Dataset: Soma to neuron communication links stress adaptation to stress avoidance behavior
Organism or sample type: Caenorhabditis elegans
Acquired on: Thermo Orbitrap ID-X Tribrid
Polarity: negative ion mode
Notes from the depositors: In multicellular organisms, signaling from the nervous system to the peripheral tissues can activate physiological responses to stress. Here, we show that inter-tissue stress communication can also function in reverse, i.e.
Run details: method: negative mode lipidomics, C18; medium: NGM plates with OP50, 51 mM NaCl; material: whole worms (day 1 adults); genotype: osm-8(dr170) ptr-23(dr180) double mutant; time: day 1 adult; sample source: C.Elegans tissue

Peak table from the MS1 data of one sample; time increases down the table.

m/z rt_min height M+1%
251.1287 0.86 1.3e5 -
424.1754 0.86 1.3e5 -
259.0874 0.86 1.2e5 -
543.1978 0.86 1.0e5 -
380.0323 0.86 8.9e4 -
342.0550 0.86 7.7e4 -
317.0368 0.86 5.8e4 -
281.1394 0.88 2.5e5 -
420.1661 0.88 1.6e5 29
255.1599 0.88 1.6e5 -
327.1811 0.88 1.5e5 -
267.1600 0.88 1.5e5 -
265.1442 0.88 1.4e5 -
297.1706 0.88 1.2e5 -
257.1756 0.88 1.2e5 -
251.0775 0.88 9.8e4 -
381.0291 0.88 7.3e4 -
269.1505 0.88 4.9e4 -
377.1967 0.88 4.4e4 -
385.2591 0.91 1.2e5 -
285.0286 0.91 1.2e5 -
317.0004 0.91 1.0e5 -
284.9741 0.91 7.4e4 -
506.2519 0.91 6.7e4 -
425.0732 0.91 6.4e4 -
381.2278 0.91 5.4e4 -
513.2123 0.91 4.5e4 -
311.0806 0.93 3.6e5 -
826.5425 0.93 2.3e5 39
347.0571 0.93 2.2e5 -
374.0761 0.93 1.6e5 -
371.1016 0.93 1.1e5 -
349.0542 0.93 1.1e5 -
457.1386 0.93 9.4e4 -
365.1965 0.93 8.5e4 -
349.2016 0.93 8.3e4 -
531.2443 0.93 4.7e4 -
469.2805 0.93 4.5e4 -
359.9917 0.96 1.8e5 -
301.0055 0.96 9.2e4 -
412.9802 0.96 8.8e4 -
250.1562 0.96 8.7e4 -
359.2435 0.96 8.1e4 -
347.1858 0.96 7.9e4 -
353.2330 0.96 7.7e4 -
397.2592 0.96 6.9e4 -
427.2698 0.96 6.0e4 -
431.2646 0.96 5.6e4 -
282.2074 0.96 5.1e4 -
300.1533 0.96 4.4e4 -
309.1705 0.99 3.4e5 -
360.9897 0.99 1.4e5 -
439.9989 0.99 1.4e5 -
273.1706 0.99 1.1e5 -
323.1862 0.99 1.1e5 -
357.0133 0.99 8.5e4 -
387.2748 0.99 6.0e4 -
440.9963 0.99 6.0e4 -
300.9631 0.99 6.0e4 -
523.0612 0.99 4.3e4 -
465.2344 1.01 3.2e5 28
297.0470 1.01 2.1e5 -
363.2020 1.01 1.5e5 -
285.1166 1.01 1.2e5 -
283.1663 1.01 8.9e4 -
455.0481 1.01 7.3e4 -
314.2124 1.01 6.0e4 -
317.1393 1.04 3.6e5 -
344.2437 1.04 6.1e4 -
534.2274 1.06 1.0e5 -
297.1064 1.09 2.4e5 -
269.1756 1.09 1.9e5 -
263.0645 1.09 1.8e5 -
508.2672 1.09 1.6e5 -
492.9779 1.09 1.5e5 -
325.1655 1.09 1.4e5 -
329.2331 1.09 1.2e5 -
329.1968 1.09 1.2e5 -
521.2601 1.09 1.1e5 -
463.2547 1.09 1.1e5 -
323.1497 1.09 1.0e5 -
413.2539 1.09 1.0e5 -
383.2434 1.09 9.4e4 -
447.2598 1.09 9.3e4 -
288.0305 1.09 9.0e4 -
355.2851 1.09 9.0e4 -
543.2232 1.09 8.9e4 -
355.2122 1.09 8.9e4 -
420.2499 1.09 7.6e4 -
279.1600 1.09 6.5e4 -
343.2487 1.09 5.9e4 -
517.2288 1.09 5.6e4 -
332.1431 1.09 5.1e4 -
294.0691 1.11 3.7e5 -
437.2400 1.11 2.8e5 -
325.2382 1.11 2.2e5 -
510.9889 1.11 2.2e5 -
387.1656 1.11 2.0e5 -
422.2310 1.11 1.9e5 -
429.2126 1.11 1.9e5 -
315.1811 1.11 1.7e5 -
361.1501 1.11 1.5e5 -
369.2278 1.11 1.4e5 -
511.9892 1.11 1.4e5 -
493.2284 1.11 1.4e5 -
373.0084 1.11 1.3e5 -
397.1864 1.11 1.2e5 -
281.1757 1.11 1.1e5 -
353.0908 1.11 1.1e5 -
491.2860 1.11 1.1e5 -
311.1862 1.11 1.1e5 -
277.1291 1.11 1.1e5 -
271.2277 1.11 1.1e5 -
536.2988 1.11 1.0e5 -
505.2651 1.11 9.9e4 -
454.1926 1.11 9.5e4 -
359.1344 1.11 9.4e4 -
335.1711 1.11 9.2e4 -
341.1237 1.11 8.7e4 -
331.1912 1.11 8.5e4 -
323.2226 1.11 8.2e4 -
385.1499 1.11 7.9e4 -
367.2122 1.11 7.9e4 -
355.2487 1.11 7.5e4 -
432.2315 1.11 7.4e4 -
334.1587 1.11 7.2e4 -
385.0992 1.11 7.2e4 -
436.1821 1.11 6.9e4 -
375.2390 1.11 6.9e4 -
367.2487 1.11 6.4e4 -
377.0386 1.11 6.4e4 -
345.1187 1.11 6.1e4 -
455.2284 1.11 5.6e4 -
514.0175 1.11 4.3e4 -
445.0658 1.14 3.3e5 22
416.0214 1.14 2.1e5 -
427.0552 1.14 1.9e5 -
391.0189 1.14 1.7e5 -
421.2075 1.14 1.6e5 -
347.1343 1.14 1.4e5 -
391.2339 1.14 1.3e5 -
399.2747 1.14 1.2e5 -
413.2902 1.14 1.2e5 -
299.2226 1.14 1.2e5 -
265.1807 1.14 1.1e5 -
369.3004 1.14 1.0e5 -
427.3062 1.14 1.0e5 -
441.3219 1.14 9.4e4 -
287.2226 1.14 8.8e4 -
531.3175 1.14 8.5e4 -
511.2757 1.14 8.0e4 -
429.2854 1.14 8.0e4 -
487.2185 1.14 7.6e4 -
390.1846 1.14 7.5e4 -
371.2435 1.14 7.5e4 -
619.3326 1.14 7.2e4 -
477.1968 1.14 7.2e4 -
383.2070 1.14 7.0e4 -
501.2702 1.14 6.9e4 -
319.2125 1.14 6.7e4 -
353.1602 1.14 6.4e4 -
537.2550 1.14 5.8e4 -
360.1742 1.14 5.8e4 -
435.1868 1.14 5.2e4 -
311.2226 1.16 3.1e5 -
285.2069 1.16 3.1e5 -
375.2020 1.16 2.9e5 -
263.1650 1.16 2.5e5 -
299.0813 1.16 2.4e5 -
343.2121 1.16 2.1e5 -
287.1498 1.16 2.0e5 -
459.2232 1.16 1.8e5 30
345.2279 1.16 1.7e5 -
347.2071 1.16 1.7e5 -
519.2805 1.16 1.5e5 -
317.1967 1.16 1.5e5 -
463.2182 1.16 1.5e5 -
275.1650 1.16 1.4e5 -
487.2543 1.16 1.4e5 -
289.2019 1.16 1.3e5 -
473.1828 1.16 1.3e5 -
429.1913 1.16 1.3e5 -
317.9765 1.16 1.3e5 -
373.2228 1.16 1.2e5 -
351.2172 1.16 1.2e5 -
494.2878 1.16 1.1e5 -
508.0302 1.16 1.1e5 -
441.2853 1.16 1.1e5 -
295.1913 1.16 1.1e5 -
509.2600 1.16 1.1e5 -
387.2386 1.16 1.0e5 -
256.1996 1.16 1.0e5 -
369.2643 1.16 1.0e5 -
551.3073 1.16 9.8e4 -
531.2811 1.16 9.2e4 -
474.2393 1.16 9.1e4 -
457.2808 1.16 9.0e4 -
477.3061 1.16 8.5e4 -
479.2495 1.16 8.5e4 -
353.1966 1.16 8.4e4 -
